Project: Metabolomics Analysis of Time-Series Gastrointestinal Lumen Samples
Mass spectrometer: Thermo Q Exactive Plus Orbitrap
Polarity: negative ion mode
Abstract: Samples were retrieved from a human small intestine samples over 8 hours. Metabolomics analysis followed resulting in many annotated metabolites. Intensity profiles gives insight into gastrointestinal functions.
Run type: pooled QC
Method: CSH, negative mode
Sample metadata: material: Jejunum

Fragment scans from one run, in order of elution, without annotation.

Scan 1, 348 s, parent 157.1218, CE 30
<pre>
75.007 : 0.057
89.023 : 0.030
93.052 : 0.059
98.937 : 0.197
113.095 : 0.048
113.925 : 0.533
137.011 : 0.025
157.122 : 1.000
</pre>

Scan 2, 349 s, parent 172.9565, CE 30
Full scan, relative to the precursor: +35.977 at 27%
<pre>
154.946 : 1.000
172.956 : 0.211
</pre>

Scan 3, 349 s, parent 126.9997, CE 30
<pre>
83.013 : 0.981
91.029 : 1.000
106.956 : 0.941
</pre>

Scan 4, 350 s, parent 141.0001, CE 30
<pre>
75.519 : 1.000
86.566 : 0.964
88.507 : 0.948
130.554 : 0.999
</pre>

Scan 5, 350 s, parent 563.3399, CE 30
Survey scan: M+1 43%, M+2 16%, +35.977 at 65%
<pre>
493.262 : 1.000
563.341 : 0.042
</pre>

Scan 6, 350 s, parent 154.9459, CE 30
<pre>
72.991 : 0.016
138.145 : 0.008
154.946 : 1.000
</pre>

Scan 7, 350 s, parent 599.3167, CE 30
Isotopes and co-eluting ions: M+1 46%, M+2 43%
<pre>
71.926 : 0.083
76.062 : 0.075
109.860 : 0.069
133.960 : 0.082
196.958 : 0.202
196.981 : 0.398
304.205 : 0.112
390.070 : 0.087
434.805 : 0.106
468.513 : 0.075
493.260 : 1.000
</pre>

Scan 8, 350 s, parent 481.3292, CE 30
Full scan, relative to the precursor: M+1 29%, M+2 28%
<pre>
90.992 : 0.478
130.890 : 0.531
299.942 : 0.438
304.226 : 0.460
391.234 : 1.000
430.241 : 0.474
</pre>

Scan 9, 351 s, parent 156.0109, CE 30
<pre>
78.972 : 0.034
92.049 : 0.494
156.011 : 1.000
</pre>

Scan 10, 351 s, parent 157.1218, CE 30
<pre>
75.007 : 0.112
93.052 : 0.049
96.975 : 0.034
98.937 : 0.220
113.095 : 0.036
113.925 : 0.650
157.122 : 1.000
</pre>

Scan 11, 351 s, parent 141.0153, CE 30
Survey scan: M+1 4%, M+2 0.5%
<pre>
71.033 : 1.000
82.984 : 0.984
99.038 : 0.968
121.876 : 0.917
</pre>

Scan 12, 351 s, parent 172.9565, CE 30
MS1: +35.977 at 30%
<pre>
154.946 : 1.000
172.956 : 0.193
</pre>

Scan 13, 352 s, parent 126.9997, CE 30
<pre>
77.693 : 0.725
90.426 : 0.841
118.722 : 1.000
</pre>

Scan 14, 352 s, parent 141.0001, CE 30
<pre>
128.111 : 0.876
138.309 : 1.000
</pre>

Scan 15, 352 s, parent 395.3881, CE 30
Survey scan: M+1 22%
<pre>
199.219 : 0.016
395.388 : 1.000
</pre>

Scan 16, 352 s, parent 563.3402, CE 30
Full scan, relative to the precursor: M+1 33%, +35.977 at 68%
<pre>
493.262 : 1.000
</pre>

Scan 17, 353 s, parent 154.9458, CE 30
<pre>
72.991 : 0.035
154.946 : 1.000
</pre>

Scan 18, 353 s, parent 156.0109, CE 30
<pre>
92.049 : 0.485
156.011 : 1.000
</pre>

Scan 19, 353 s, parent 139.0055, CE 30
<pre>
96.958 : 1.000
139.005 : 0.361
</pre>

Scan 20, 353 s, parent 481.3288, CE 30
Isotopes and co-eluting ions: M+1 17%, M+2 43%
<pre>
164.823 : 0.653
202.953 : 1.000
268.894 : 0.763
387.898 : 0.777
391.234 : 0.872
474.549 : 0.626
</pre>

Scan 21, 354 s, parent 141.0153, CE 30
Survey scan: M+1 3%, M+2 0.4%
<pre>
73.508 : 1.000
80.858 : 0.958
101.939 : 0.940
</pre>

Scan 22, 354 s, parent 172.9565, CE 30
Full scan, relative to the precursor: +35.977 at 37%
<pre>
154.946 : 1.000
172.956 : 0.207
</pre>

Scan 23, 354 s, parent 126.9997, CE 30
<pre>
77.956 : 0.965
116.426 : 1.000
</pre>

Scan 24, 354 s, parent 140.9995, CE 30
<pre>
71.933 : 0.838
85.021 : 0.826
101.070 : 0.835
105.968 : 0.758
117.003 : 0.658
120.905 : 0.848
124.078 : 1.000
128.129 : 0.964
</pre>

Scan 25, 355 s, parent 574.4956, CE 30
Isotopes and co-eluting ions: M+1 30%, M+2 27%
<pre>
199.208 : 1.000
199.228 : 0.929
283.254 : 0.498
402.979 : 0.460
492.820 : 0.526
517.128 : 0.601
547.967 : 0.703
</pre>

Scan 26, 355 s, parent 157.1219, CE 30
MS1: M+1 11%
<pre>
75.007 : 0.051
93.052 : 0.047
96.974 : 0.049
98.938 : 0.220
113.925 : 0.672
114.932 : 0.037
157.122 : 1.000
</pre>

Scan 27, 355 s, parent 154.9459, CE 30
<pre>
72.991 : 0.038
75.078 : 0.009
88.920 : 0.009
154.946 : 1.000
</pre>

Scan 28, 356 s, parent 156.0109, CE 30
<pre>
92.049 : 0.497
156.011 : 1.000
</pre>

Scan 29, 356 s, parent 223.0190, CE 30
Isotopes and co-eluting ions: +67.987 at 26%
<pre>
84.912 : 0.050
116.971 : 0.071
141.015 : 1.000
196.957 : 0.064
196.975 : 0.291
</pre>

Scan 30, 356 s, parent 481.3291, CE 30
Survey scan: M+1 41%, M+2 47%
<pre>
234.979 : 0.666
299.732 : 0.746
304.217 : 1.000
433.093 : 0.685
</pre>

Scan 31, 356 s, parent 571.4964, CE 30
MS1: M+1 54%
<pre>
74.563 : 0.843
89.662 : 0.790
134.692 : 0.853
320.269 : 0.784
536.181 : 1.000
</pre>

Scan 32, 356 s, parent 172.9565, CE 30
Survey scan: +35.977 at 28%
<pre>
154.946 : 1.000
172.956 : 0.221
</pre>

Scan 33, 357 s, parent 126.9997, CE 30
<pre>
91.041 : 1.000
</pre>

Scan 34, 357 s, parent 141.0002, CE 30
<pre>
75.682 : 0.817
79.186 : 1.000
114.008 : 0.837
</pre>

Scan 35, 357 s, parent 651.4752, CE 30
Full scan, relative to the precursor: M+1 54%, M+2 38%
<pre>
214.648 : 0.421
303.737 : 0.448
304.198 : 1.000
634.767 : 0.634
</pre>

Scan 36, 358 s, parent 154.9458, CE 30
<pre>
72.991 : 0.021
73.994 : 0.009
91.980 : 0.010
154.946 : 1.000
</pre>

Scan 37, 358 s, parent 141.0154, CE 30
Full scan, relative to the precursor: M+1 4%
<pre>
70.550 : 0.775
74.258 : 1.000
94.534 : 0.820
</pre>

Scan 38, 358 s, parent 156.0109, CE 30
<pre>
79.979 : 0.035
92.049 : 0.438
156.011 : 1.000
</pre>

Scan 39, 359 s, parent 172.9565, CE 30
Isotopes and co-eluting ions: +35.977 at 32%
<pre>
154.946 : 1.000
172.956 : 0.198
</pre>

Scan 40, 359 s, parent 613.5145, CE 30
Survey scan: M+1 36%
<pre>
86.049 : 0.425
107.910 : 0.459
121.836 : 0.458
146.973 : 0.515
293.809 : 0.563
304.218 : 1.000
481.292 : 0.455
</pre>

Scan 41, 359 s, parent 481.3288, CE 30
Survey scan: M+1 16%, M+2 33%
<pre>
178.986 : 0.788
202.948 : 0.844
342.868 : 0.834
391.234 : 1.000
</pre>

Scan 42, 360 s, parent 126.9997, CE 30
<pre>
73.591 : 0.760
110.180 : 0.903
112.614 : 1.000
113.650 : 0.881
</pre>

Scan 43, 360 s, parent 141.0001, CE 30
<pre>
109.723 : 0.975
130.380 : 1.000
</pre>

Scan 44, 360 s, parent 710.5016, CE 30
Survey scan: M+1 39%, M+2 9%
<pre>
100.932 : 0.347
115.919 : 1.000
148.594 : 0.041
158.974 : 0.443
</pre>

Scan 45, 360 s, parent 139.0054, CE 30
<pre>
96.959 : 1.000
139.006 : 0.342
</pre>

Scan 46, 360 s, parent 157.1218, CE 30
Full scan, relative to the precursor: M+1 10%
<pre>
75.007 : 0.025
93.052 : 0.049
96.974 : 0.044
98.937 : 0.142
113.096 : 0.048
113.925 : 0.527
157.122 : 1.000
</pre>

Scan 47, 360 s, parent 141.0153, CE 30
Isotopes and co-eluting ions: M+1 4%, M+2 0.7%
<pre>
74.884 : 0.911
97.003 : 1.000
104.439 : 0.922
</pre>

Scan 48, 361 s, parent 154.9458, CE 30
<pre>
72.992 : 0.020
104.087 : 0.012
154.946 : 1.000
</pre>

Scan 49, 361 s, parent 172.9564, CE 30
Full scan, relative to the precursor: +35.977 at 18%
<pre>
154.946 : 1.000
172.956 : 0.199
</pre>

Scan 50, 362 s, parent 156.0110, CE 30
<pre>
78.972 : 0.020
79.979 : 0.036
92.049 : 0.447
156.011 : 1.000
</pre>

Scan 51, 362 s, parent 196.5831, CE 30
<pre>
139.878 : 0.457
154.946 : 0.871
170.092 : 0.456
176.927 : 0.659
181.000 : 1.000
</pre>

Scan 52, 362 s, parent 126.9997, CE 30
<pre>
70.135 : 0.880
79.386 : 0.871
80.332 : 0.914
87.584 : 0.907
100.046 : 1.000
101.715 : 0.921
108.753 : 0.891
121.662 : 0.940
</pre>

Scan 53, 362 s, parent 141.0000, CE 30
<pre>
94.167 : 1.000
97.702 : 0.975
134.163 : 0.846
</pre>

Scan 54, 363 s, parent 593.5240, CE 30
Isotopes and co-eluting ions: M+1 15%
<pre>
193.915 : 0.536
250.940 : 0.474
429.256 : 0.651
550.519 : 1.000
</pre>

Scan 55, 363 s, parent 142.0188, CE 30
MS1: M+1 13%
<pre>
73.499 : 1.000
</pre>

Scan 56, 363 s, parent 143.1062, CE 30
<pre>
114.266 : 0.292
125.425 : 0.254
143.106 : 1.000
</pre>

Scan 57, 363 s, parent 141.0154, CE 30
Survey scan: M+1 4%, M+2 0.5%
<pre>
72.044 : 1.000
92.463 : 0.959
94.801 : 0.971
137.741 : 0.972
</pre>

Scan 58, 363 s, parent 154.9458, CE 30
<pre>
72.991 : 0.024
125.119 : 0.011
144.049 : 0.010
154.946 : 1.000
</pre>

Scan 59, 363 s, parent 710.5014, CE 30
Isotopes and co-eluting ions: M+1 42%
<pre>
100.932 : 0.214
115.919 : 1.000
135.995 : 0.041
158.974 : 0.391
202.946 : 0.042
431.001 : 0.044
636.002 : 0.053
</pre>

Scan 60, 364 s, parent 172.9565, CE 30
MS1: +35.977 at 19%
<pre>
154.946 : 1.000
172.956 : 0.205
</pre>

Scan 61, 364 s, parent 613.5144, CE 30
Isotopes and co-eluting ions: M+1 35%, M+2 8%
<pre>
100.061 : 0.197
141.012 : 0.197
304.221 : 0.337
468.132 : 0.251
481.298 : 0.760
553.526 : 1.000
</pre>

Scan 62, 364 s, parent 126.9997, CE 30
<pre>
83.687 : 0.977
103.024 : 1.000
125.041 : 0.956
</pre>

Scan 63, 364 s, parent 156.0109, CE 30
<pre>
79.979 : 0.017
92.049 : 0.416
156.011 : 1.000
</pre>

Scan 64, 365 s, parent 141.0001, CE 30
<pre>
93.024 : 0.918
117.752 : 0.943
119.073 : 1.000
130.321 : 0.993
</pre>

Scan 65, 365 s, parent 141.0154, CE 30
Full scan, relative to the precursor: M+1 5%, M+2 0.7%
<pre>
82.539 : 0.422
84.684 : 0.462
85.480 : 0.510
98.955 : 0.447
121.777 : 0.480
124.688 : 0.438
135.028 : 0.460
141.019 : 1.000
</pre>

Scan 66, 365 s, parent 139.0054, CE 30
<pre>
96.959 : 1.000
139.005 : 0.242
</pre>

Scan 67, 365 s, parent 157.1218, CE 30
<pre>
75.007 : 0.129
89.023 : 0.032
93.052 : 0.041
96.975 : 0.048
98.938 : 0.167
113.096 : 0.036
113.925 : 0.765
157.122 : 1.000
</pre>

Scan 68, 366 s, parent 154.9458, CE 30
<pre>
72.991 : 0.058
154.946 : 1.000
</pre>

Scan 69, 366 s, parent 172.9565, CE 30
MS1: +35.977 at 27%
<pre>
154.946 : 1.000
172.956 : 0.195
</pre>

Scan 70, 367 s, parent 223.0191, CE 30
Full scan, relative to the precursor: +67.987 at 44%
<pre>
118.536 : 0.045
141.015 : 1.000
202.939 : 0.064
</pre>

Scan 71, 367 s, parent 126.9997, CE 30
<pre>
84.990 : 0.861
99.924 : 1.000
</pre>

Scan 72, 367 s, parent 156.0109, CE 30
<pre>
79.979 : 0.022
92.049 : 0.477
156.011 : 1.000
</pre>

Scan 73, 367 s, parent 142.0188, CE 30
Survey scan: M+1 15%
<pre>
70.355 : 0.902
85.241 : 0.955
118.185 : 1.000
129.410 : 0.993
</pre>

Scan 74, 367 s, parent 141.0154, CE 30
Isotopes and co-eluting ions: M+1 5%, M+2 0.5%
<pre>
90.537 : 1.000
</pre>

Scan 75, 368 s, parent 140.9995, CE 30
<pre>
72.077 : 0.814
72.876 : 0.710
76.066 : 0.735
81.884 : 0.787
83.114 : 0.773
86.064 : 0.753
86.999 : 0.780
101.122 : 0.863
120.937 : 0.731
129.078 : 0.766
135.895 : 1.000
135.925 : 0.901
137.910 : 0.968
</pre>

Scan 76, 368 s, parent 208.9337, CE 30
<pre>
127.000 : 1.000
162.886 : 0.168
172.957 : 0.310
201.096 : 0.319
</pre>

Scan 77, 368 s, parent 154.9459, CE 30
<pre>
72.991 : 0.038
107.973 : 0.008
140.068 : 0.010
154.946 : 1.000
</pre>

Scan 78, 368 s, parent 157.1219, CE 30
<pre>
75.007 : 0.101
77.964 : 0.024
93.053 : 0.022
96.975 : 0.045
98.938 : 0.131
113.096 : 0.041
113.925 : 0.518
134.879 : 0.022
157.122 : 1.000
</pre>

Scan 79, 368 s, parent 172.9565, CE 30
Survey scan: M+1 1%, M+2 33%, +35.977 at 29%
<pre>
154.946 : 1.000
172.956 : 0.201
</pre>

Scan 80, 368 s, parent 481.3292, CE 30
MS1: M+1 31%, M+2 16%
<pre>
83.521 : 0.635
160.272 : 0.628
202.946 : 1.000
</pre>

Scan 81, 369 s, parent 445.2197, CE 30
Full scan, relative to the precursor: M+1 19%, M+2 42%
<pre>
169.117 : 0.208
203.840 : 0.311
313.259 : 0.454
331.267 : 1.000
355.969 : 0.262
415.306 : 0.278
</pre>

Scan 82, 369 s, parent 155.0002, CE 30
<pre>
72.991 : 1.000
108.077 : 0.222
</pre>

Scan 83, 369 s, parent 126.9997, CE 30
<pre>
77.899 : 1.000
</pre>

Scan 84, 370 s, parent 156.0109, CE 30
<pre>
78.972 : 0.040
79.980 : 0.023
92.049 : 0.519
156.011 : 1.000
</pre>

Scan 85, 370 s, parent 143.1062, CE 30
<pre>
77.447 : 0.510
82.170 : 0.530
86.655 : 0.541
91.562 : 0.519
92.753 : 0.515
98.013 : 0.496
143.105 : 1.000
</pre>

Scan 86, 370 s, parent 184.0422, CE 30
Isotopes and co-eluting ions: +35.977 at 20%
<pre>
76.968 : 0.029
166.032 : 0.112
184.042 : 1.000
</pre>

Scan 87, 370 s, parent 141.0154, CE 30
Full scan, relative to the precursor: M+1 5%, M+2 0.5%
<pre>
70.995 : 0.859
75.009 : 0.840
75.049 : 0.962
95.027 : 0.820
97.969 : 0.879
106.078 : 0.856
110.870 : 1.000
118.161 : 0.978
126.093 : 0.961
136.124 : 0.851
</pre>

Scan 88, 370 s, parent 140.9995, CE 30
<pre>
100.039 : 1.000
100.250 : 0.945
121.959 : 0.938
</pre>

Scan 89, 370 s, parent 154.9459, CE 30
<pre>
72.991 : 0.017
139.077 : 0.008
154.946 : 1.000
</pre>

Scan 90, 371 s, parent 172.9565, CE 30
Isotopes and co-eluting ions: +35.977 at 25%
<pre>
154.946 : 1.000
172.956 : 0.198
</pre>

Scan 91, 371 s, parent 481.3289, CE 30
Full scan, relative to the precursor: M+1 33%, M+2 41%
<pre>
132.091 : 0.658
233.839 : 0.629
391.235 : 1.000
449.268 : 0.734
</pre>
